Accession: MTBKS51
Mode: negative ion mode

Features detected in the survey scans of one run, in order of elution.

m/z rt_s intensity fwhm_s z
137.014 863 2.0e1 11 -
698.505 863 1.9e1 5 -
915.686 863 1.3e1 6 -
699.497 864 2.0e1 4 -
199.857 865 5.9e1 12 -
136.901 865 1.4e1 4 -
272.794 866 1.7e1 5 -
136.894 866 1.2e1 6 -
198.863 866 7.1e0 5 -
216.858 866 3.1e1 10 -
353.215 866 1.4e1 4 -
903.707 867 1.3e1 3 -
518.971 867 1.1e1 7 -
799.424 867 7.1e0 6 -
134.898 868 3.1e1 19 -
217.863 868 1.0e1 5 -
102.938 869 2.1e1 7 -
329.134 869 1.9e1 11 -
274.796 870 2.1e1 9 -
125.932 870 4.3e1 122 -
114.935 870 2.7e1 9 -
714.194 870 1.1e1 7 -
171.935 871 8.4e0 4 -
697.499 871 2.5e1 4 -
447.266 871 2.2e1 5 -
823.529 871 9.1e0 4 -
683.506 872 2.7e1 3 -
485.282 872 5.1e1 5 -
200.861 872 4.3e1 13 -
581.128 872 9.8e0 4 -
141.936 872 7.1e0 4 -
684.511 873 2.0e1 9 -
467.345 873 9.6e0 5 -
176.862 873 1.5e1 4 -
641.394 873 1.0e1 3 -
395.258 874 1.3e1 3 -
327.127 874 1.3e1 3 -
833.535 874 9.2e0 5 -
437.352 874 2.1e1 4 -
691.536 875 4.7e1 5 -
